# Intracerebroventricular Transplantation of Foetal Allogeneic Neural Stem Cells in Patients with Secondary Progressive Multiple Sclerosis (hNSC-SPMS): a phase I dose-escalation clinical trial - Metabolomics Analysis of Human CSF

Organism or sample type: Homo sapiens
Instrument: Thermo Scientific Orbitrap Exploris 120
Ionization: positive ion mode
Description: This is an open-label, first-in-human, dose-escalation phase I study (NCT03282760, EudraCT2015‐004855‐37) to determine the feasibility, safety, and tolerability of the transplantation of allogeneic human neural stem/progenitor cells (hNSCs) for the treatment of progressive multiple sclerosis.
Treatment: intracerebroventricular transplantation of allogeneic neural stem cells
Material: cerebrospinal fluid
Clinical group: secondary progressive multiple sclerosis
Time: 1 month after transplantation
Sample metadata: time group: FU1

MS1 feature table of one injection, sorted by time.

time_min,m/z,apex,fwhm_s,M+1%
2.24,783.186,4.5e5,5,51
2.24,137.133,1.8e5,1,-
2.24,797.162,6.3e4,4,-
2.24,323.147,5.1e5,1,15
2.24,559.132,3.6e5,4,-
2.24,411.272,1.4e5,3,-
2.24,561.128,8.9e4,24,-
2.24,269.138,6.8e4,1,-
2.24,929.226,6.3e4,5,-
2.24,333.065,5.6e4,1,-
2.24,371.277,5.0e4,2,-
2.24,318.191,4.6e4,1,-
2.25,113.071,4.4e5,2,-
2.25,369.261,3.3e5,2,21
2.25,124.087,3.1e5,1,-
2.25,83.060,2.1e5,1,-
2.25,451.209,2.1e5,1,-
2.25,329.269,1.3e5,1,20
2.25,435.178,1.3e5,1,-
2.25,301.165,5.4e4,2,-
2.25,434.306,4.3e4,5,60
2.25,360.215,4.0e4,2,-
2.25,212.201,3.4e5,1,-
2.25,423.199,1.6e5,2,-
2.25,503.087,6.7e4,3,-
2.25,255.123,5.0e4,1,-
2.25,407.183,4.6e5,1,-
2.25,111.522,7.7e4,3,-
2.26,281.138,2.0e5,1,13
2.26,243.084,6.8e4,2,-
2.26,235.133,2.0e5,1,-
2.26,269.175,1.6e5,1,-
2.26,505.087,1.4e5,4,37
2.27,299.062,5.3e5,1,-
2.27,808.583,5.1e5,1,49
2.27,135.003,3.0e5,1,-
2.27,257.115,3.0e5,1,-
2.27,281.051,2.8e5,1,-
2.27,369.012,1.9e5,1,-
2.27,322.078,1.8e5,1,-
2.27,180.990,1.7e5,1,-
2.27,390.994,1.6e5,1,-
2.27,140.068,1.5e5,5,-
2.27,834.599,1.3e5,1,43
2.27,780.552,1.3e5,1,38
2.27,288.253,9.1e4,1,-
2.27,300.061,8.3e4,1,-
2.27,301.058,7.9e4,1,-
2.27,181.988,7.8e4,1,-
2.27,139.963,6.5e4,1,-
2.27,183.986,6.1e4,2,-
2.27,818.604,5.9e4,1,-
2.27,207.032,5.2e4,1,-
2.27,493.043,4.9e4,1,-
2.27,282.051,4.7e4,1,-
2.27,768.588,4.6e4,2,-
2.27,200.000,4.6e4,1,-
2.27,541.109,4.4e4,1,-
2.27,877.574,4.0e4,4,-
2.27,140.962,3.8e4,1,-
2.27,224.063,7.0e5,1,-
2.27,298.082,6.9e5,1,10
2.27,159.969,2.6e5,1,-
2.27,338.074,2.4e5,1,10
2.27,339.072,1.7e5,1,-
2.27,332.120,1.5e5,1,-
2.27,315.093,1.3e5,1,-
2.27,329.230,1.2e5,1,-
2.27,186.981,1.1e5,1,-
2.27,410.016,1.0e5,1,-
2.27,835.667,8.8e4,3,63
2.27,138.995,7.7e4,1,-
2.27,458.982,7.7e4,1,-
2.28,367.246,7.1e5,2,19
2.28,236.110,7.0e5,1,-
2.28,170.096,2.2e5,1,14
2.28,179.154,1.7e5,1,-
2.28,327.253,1.4e5,3,21
2.28,307.188,1.1e5,3,-
2.28,252.120,9.2e4,1,-
2.28,373.256,8.2e4,1,-
2.28,345.264,6.1e4,2,-
2.28,433.047,9.2e4,1,-
2.28,99.014,9.0e4,2,-
2.28,111.522,7.9e4,3,-
2.28,90.008,7.3e4,2,-
2.28,858.186,5.0e4,4,-
2.28,841.157,5.0e4,5,75
2.29,277.177,1.3e5,1,-
2.29,129.128,7.0e4,1,-
2.29,415.037,6.4e4,3,-
2.29,339.251,6.4e4,2,-
2.29,402.358,5.2e4,4,-
2.29,852.230,4.0e4,3,-
2.29,361.233,4.2e5,1,-
2.29,299.258,2.2e5,1,-
2.29,429.220,2.1e5,1,-
2.29,281.247,1.2e5,1,-
2.29,641.068,8.4e4,1,-
2.29,845.113,6.9e4,3,65
2.29,237.185,4.9e4,2,-
2.29,840.158,4.3e4,4,-
2.29,293.208,3.9e4,6,-
2.29,264.035,7.1e5,1,25
2.29,391.091,5.9e5,1,20
2.29,284.549,3.0e5,1,29
2.29,435.055,1.7e5,1,-
2.29,481.061,1.7e5,1,-
2.29,265.034,1.0e5,1,-
2.29,512.998,1.0e5,1,-
2.29,876.571,6.9e4,2,-
2.29,495.022,4.3e4,2,-
2.29,242.925,3.8e4,2,-
2.30,558.135,6.8e5,1,-
2.30,523.098,2.7e5,1,34
2.30,124.087,2.4e5,1,-
2.30,560.132,2.3e5,1,-
2.30,195.102,2.2e5,1,-
2.30,199.169,1.1e5,1,-
2.30,90.008,6.4e4,4,-
2.30,111.117,5.8e4,2,-
2.30,534.980,4.7e4,1,-
2.30,209.154,4.6e5,1,12
2.30,182.009,2.2e5,1,-
2.30,99.512,1.2e5,10,-
2.30,555.080,1.2e5,1,-
2.30,248.059,1.0e5,2,-
2.30,857.186,6.6e4,4,-
2.30,859.184,3.9e4,4,66
2.31,299.062,2.8e5,2,-
2.31,225.043,1.5e5,2,-
2.31,324.326,1.1e5,3,23
2.31,322.078,8.6e4,2,-
2.31,163.991,5.9e4,12,-
2.31,451.093,5.8e4,1,-
2.31,365.194,5.0e4,2,-
2.31,152.995,4.6e4,8,-
2.31,300.061,4.2e4,1,-
2.31,315.093,3.9e5,1,-
2.31,509.074,3.0e5,1,30
2.31,355.070,2.4e5,2,-
2.31,491.086,1.3e5,2,26
2.31,205.017,1.2e5,7,-
2.31,503.066,1.2e5,1,-
2.31,260.018,1.2e5,1,-
2.31,280.531,5.4e4,1,-
2.31,373.081,5.4e4,3,-
2.31,356.069,5.1e4,2,-
2.31,519.030,4.8e4,1,-
2.32,276.159,5.9e5,1,-
2.32,347.183,2.3e5,1,-
2.32,618.102,1.6e5,1,-
2.32,97.514,1.0e5,6,-
2.32,222.095,8.5e4,1,-
2.32,468.085,6.0e4,2,-
2.32,113.071,4.5e5,1,-
2.32,124.087,3.2e5,1,-
2.32,83.060,2.9e5,1,-
2.32,473.040,2.1e5,1,28
2.32,87.092,1.7e5,1,-
2.32,451.058,1.5e5,1,31
2.32,912.198,1.3e5,6,83
2.33,485.113,4.3e5,1,35
2.33,649.145,2.2e5,3,59
2.33,463.131,1.5e5,1,31
2.33,427.089,1.1e5,1,-
2.33,480.157,5.8e4,1,-
2.33,917.153,4.7e4,11,-
2.33,644.190,5.1e5,3,59
2.33,691.159,2.4e5,3,-
2.33,595.137,2.1e5,3,46
2.33,327.214,1.6e5,9,-
2.33,354.285,6.2e4,1,-
2.33,716.194,5.5e4,3,-
2.34,357.049,2.5e5,2,30
2.34,361.558,7.5e4,2,-
2.34,407.183,4.7e5,1,29
2.34,159.969,7.3e4,2,-
2.34,225.043,7.1e4,1,-
2.34,382.071,6.8e4,3,51
2.34,555.079,5.5e4,1,-
2.34,383.071,4.3e4,2,-
2.34,381.261,1.1e5,1,-
2.34,717.133,9.0e4,3,51
2.34,90.008,7.1e4,1,-
2.34,671.128,5.3e4,3,55
2.34,653.125,4.8e4,3,57
2.34,649.125,4.7e4,2,34
2.35,124.087,5.0e5,1,-
2.35,113.071,4.3e5,1,-
2.35,449.164,3.2e5,1,-
2.35,83.060,1.7e5,1,-
2.35,171.095,1.5e5,1,-
2.35,393.261,1.0e5,4,-
2.35,709.091,7.3e4,3,71
2.35,372.882,6.7e4,5,-
2.35,319.224,6.5e4,6,-
2.35,717.194,4.1e4,2,67
2.35,442.259,4.0e5,1,23
2.35,397.201,2.7e5,1,32
2.35,80.050,2.6e5,6,-
2.35,147.984,2.2e5,6,-
2.35,440.243,1.4e5,1,-
2.35,309.206,1.4e5,1,-
2.35,332.331,1.1e5,4,25
2.35,435.157,9.4e4,1,-
2.35,692.157,8.2e4,4,-
2.35,263.128,7.7e4,1,-
2.35,440.869,6.9e4,5,-
2.36,145.986,3.5e5,7,-
2.36,105.954,9.4e4,6,-
2.36,197.154,6.8e4,1,-
2.36,431.298,5.6e4,2,-
2.36,927.250,1.1e5,4,-
2.37,209.154,3.9e5,1,-
2.37,638.109,1.8e5,1,-
2.37,387.272,1.6e5,1,-
2.37,579.106,6.6e4,3,59
2.37,343.246,2.7e5,1,17
2.37,243.136,1.4e5,1,-
2.37,211.109,1.2e5,1,-
2.37,790.248,7.4e4,3,-
2.37,431.316,6.4e4,1,-
2.37,488.873,5.8e4,14,-
2.37,597.117,4.4e4,2,-
2.38,289.154,6.7e5,1,13
2.38,299.219,4.5e5,1,-
2.38,249.185,4.1e5,1,20
2.38,330.181,1.0e5,1,-
2.38,472.902,7.8e4,8,-
2.38,277.237,5.8e4,1,-
2.38,312.230,4.9e4,1,-
2.38,159.969,4.8e4,2,-
2.38,340.261,4.1e4,1,-
2.38,241.177,2.6e5,1,-
2.38,795.204,1.0e5,4,70
2.38,928.248,9.7e4,4,51
2.38,255.193,5.4e4,1,-
2.38,441.067,4.5e4,2,47
2.38,343.224,4.4e4,1,-
2.38,556.860,4.1e4,5,-
2.38,931.205,5.1e5,4,80
2.38,235.169,4.0e5,1,-
2.38,124.087,3.5e5,1,-
2.38,745.154,6.8e4,2,74
2.38,835.124,6.4e4,2,73
2.38,577.106,6.0e4,2,48
2.38,335.219,5.8e4,3,-
2.38,791.249,4.9e4,5,-
2.39,487.092,3.2e5,1,30
2.39,355.284,2.2e5,1,-
2.39,926.249,1.5e5,4,-
2.39,762.181,6.1e4,2,69
2.39,727.144,5.4e4,2,58
2.39,482.137,4.9e4,2,-
2.39,349.235,4.1e4,2,-
2.39,637.109,3.9e5,2,-
2.39,357.300,3.5e5,1,22
2.39,339.289,6.8e4,1,-
2.39,632.154,6.5e4,1,-
2.39,375.311,6.5e4,1,-
2.40,465.280,2.1e5,1,26
2.40,533.268,4.4e4,2,-
2.40,417.345,7.2e5,1,25
2.40,365.136,4.4e5,1,21
2.40,770.851,7.3e4,5,-
2.40,838.839,5.3e4,5,-
2.41,167.055,7.2e5,2,5
2.41,135.003,6.0e5,1,-
2.41,298.082,5.8e5,2,12
2.41,294.939,5.5e5,7,5
2.41,149.045,4.9e5,1,-
2.41,406.139,4.8e5,2,22
2.41,443.031,4.7e5,1,27
2.41,415.087,4.3e5,1,10
2.41,498.901,3.9e5,6,8
2.41,190.071,3.6e5,1,-
2.41,270.978,3.1e5,1,-
2.41,433.076,2.5e5,1,25
2.41,741.196,2.2e5,1,56
2.41,465.013,1.5e5,2,29
2.41,427.068,1.4e5,2,24
2.41,547.070,1.4e5,1,31
2.41,634.876,1.4e5,5,20
2.41,396.070,1.2e5,1,-
2.41,810.599,1.2e5,2,-
2.41,168.055,1.0e5,2,-
2.41,352.898,9.6e4,13,-
2.41,834.598,9.1e4,2,38
2.41,80.948,9.0e4,1,-
2.41,322.272,6.7e4,2,-
2.41,683.044,6.7e4,1,-
2.41,107.967,5.9e4,1,-
2.41,406.953,5.9e4,1,-
2.41,132.987,5.8e4,1,-
2.41,375.095,5.7e4,1,-
2.41,600.988,4.9e4,1,-
2.41,431.134,4.7e4,1,-
2.41,836.670,4.6e4,1,-
2.41,338.109,4.5e4,1,-
2.41,474.940,4.5e4,6,-
2.41,919.152,4.5e4,4,-
2.41,120.987,4.4e4,1,-
2.41,150.044,4.4e4,1,-
2.41,434.170,4.3e4,2,-
2.41,818.604,4.1e4,2,-
2.41,692.835,3.9e4,7,-
2.41,222.019,3.8e4,2,-
2.41,124.087,7.0e5,1,-
2.41,85.076,6.0e5,3,-
2.41,83.060,4.5e5,2,-
2.41,87.092,2.4e5,1,-
2.41,393.106,8.2e4,1,-
2.41,217.105,7.1e4,9,-
2.41,95.061,6.8e4,2,-
2.41,445.256,6.6e4,2,-
2.41,242.533,5.8e4,2,-
2.41,101.108,5.3e4,2,-
2.41,82.053,5.0e4,2,-
2.41,108.068,4.3e4,3,-
2.41,282.051,3.9e4,2,-
2.42,373.295,4.7e5,1,22
2.42,390.322,4.2e5,1,20
2.42,463.264,3.8e5,1,30
2.42,407.102,2.6e5,1,-
2.42,599.240,1.2e5,1,-
2.42,209.154,1.1e5,1,-
2.42,667.226,6.2e4,1,-
2.42,531.252,5.9e4,1,-
2.42,383.204,4.9e5,1,-
2.42,80.049,2.7e5,1,-
2.42,367.245,1.6e5,1,-
2.42,509.074,1.4e5,1,-
2.42,361.222,9.0e4,1,-
2.42,208.152,6.6e4,1,-
2.42,240.095,5.6e4,1,-
2.42,213.142,5.5e4,3,-
2.42,90.008,3.9e4,2,-
2.43,89.507,5.2e5,2,-
2.43,239.095,4.3e5,1,-
2.43,555.079,3.2e5,1,39
2.43,221.084,1.9e5,1,-
2.43,125.071,7.8e4,2,-
2.43,88.112,4.4e4,3,-
2.43,567.062,2.4e5,1,-
2.43,778.232,5.2e4,2,-
2.43,791.249,4.1e4,1,-
2.43,150.128,3.8e4,5,-
2.43,631.078,2.3e5,1,-
2.43,547.059,1.2e5,6,39
2.44,521.118,5.7e5,1,39
2.44,331.284,1.7e5,1,-
2.44,731.227,1.5e5,4,-
2.44,79.029,1.1e5,4,-
2.44,313.274,9.8e4,1,-
2.44,845.114,7.6e4,2,-
2.44,370.557,7.5e4,1,-
2.44,717.230,7.6e4,2,-
2.44,88.509,6.8e4,2,-
2.44,301.059,6.7e4,2,-
2.45,316.092,1.0e5,1,-
2.45,67.042,8.1e4,3,-
2.45,279.159,2.5e5,1,-
2.45,734.243,2.3e5,4,-
2.45,82.048,8.1e4,3,-
2.45,765.128,7.7e4,2,-
2.45,715.165,7.7e4,1,-
2.46,556.156,3.6e5,1,-
2.46,371.056,1.1e5,1,-
2.46,359.029,3.1e5,3,31
2.46,447.100,2.7e5,2,-
2.46,655.142,1.1e5,4,-
2.46,317.090,8.6e4,2,-
2.47,401.287,3.7e5,1,-
2.47,300.061,1.9e5,3,-
2.47,740.107,1.8e5,4,55
2.47,298.086,1.7e5,3,-
2.47,373.080,1.5e5,4,-
2.47,249.059,1.1e5,2,-
2.47,911.131,1.0e5,2,-
2.47,299.062,6.1e5,4,-
2.47,308.026,2.7e5,4,-
2.47,224.063,6.5e5,2,-
2.47,357.261,6.1e5,1,-
2.47,248.059,5.9e5,3,-
2.47,692.146,4.9e5,2,-
2.47,313.235,4.6e5,1,-
2.47,463.264,2.7e5,2,-
2.47,716.228,2.5e5,2,-
2.47,80.037,2.5e5,5,-
2.47,281.051,2.2e5,4,-
2.47,370.557,2.1e5,2,-
2.47,465.128,2.1e5,2,-
2.47,373.105,1.1e5,4,-
2.47,735.243,8.9e4,2,-
2.47,75.100,7.9e4,7,-
2.48,843.143,5.7e5,3,63
2.48,520.139,3.7e5,3,-
2.48,322.078,3.3e5,2,-
2.48,382.045,3.2e5,1,-
